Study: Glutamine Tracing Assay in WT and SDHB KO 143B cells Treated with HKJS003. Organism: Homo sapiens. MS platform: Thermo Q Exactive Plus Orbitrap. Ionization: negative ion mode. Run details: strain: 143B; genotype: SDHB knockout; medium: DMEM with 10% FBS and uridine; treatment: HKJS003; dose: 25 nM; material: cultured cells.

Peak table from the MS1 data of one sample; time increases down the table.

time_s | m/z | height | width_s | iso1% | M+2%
578 | 232.902 | 5.2e4 | 22 | - | -
578 | 227.068 | 5.1e4 | 7 | - | -
578 | 231.089 | 5.1e4 | 12 | - | -
578 | 265.121 | 5.1e4 | 6 | - | -
578 | 428.857 | 5.0e4 | 19 | - | -
579 | 277.028 | 8.4e4 | 8 | - | -
579 | 234.985 | 8.0e4 | 13 | - | -
579 | 241.987 | 7.6e4 | 9 | - | -
579 | 269.116 | 7.1e4 | 12 | 23 | -
579 | 282.052 | 5.7e4 | 7 | - | -
579 | 274.026 | 5.2e4 | 10 | - | -
580 | 412.883 | 3.2e5 | 20 | - | -
580 | 158.925 | 2.8e5 | 22 | - | -
580 | 98.973 | 2.8e5 | 20 | - | -
580 | 283.049 | 2.4e5 | 9 | - | -
580 | 275.022 | 2.1e5 | 8 | - | -
580 | 390.901 | 2.0e5 | 16 | - | -
580 | 238.977 | 1.9e5 | 10 | 8 | -
580 | 159.030 | 1.7e5 | 7 | - | -
580 | 232.990 | 1.7e5 | 14 | - | -
580 | 242.990 | 1.6e5 | 10 | - | -
580 | 73.019 | 1.4e5 | 9 | - | -
580 | 199.073 | 1.1e5 | 13 | - | -
580 | 610.800 | 1.0e5 | 16 | - | -
580 | 322.986 | 9.1e4 | 15 | - | -
580 | 278.039 | 7.8e4 | 10 | - | -
580 | 288.132 | 7.6e4 | 8 | - | -
580 | 474.813 | 6.2e4 | 22 | - | -
580 | 241.994 | 6.1e4 | 9 | - | -
580 | 447.819 | 6.0e4 | 13 | - | -
580 | 476.959 | 5.5e4 | 19 | - | -
580 | 316.869 | 5.4e4 | 16 | - | -
580 | 513.823 | 5.3e4 | 9 | - | -
580 | 298.859 | 4.7e4 | 14 | - | -
580 | 281.042 | 1.3e5 | 7 | - | -
580 | 534.805 | 1.1e5 | 20 | - | -
580 | 295.988 | 6.7e4 | 16 | - | -
580 | 376.952 | 5.5e4 | 14 | - | -
581 | 222.057 | 2.8e5 | 10 | - | -
581 | 150.979 | 1.6e5 | 13 | - | -
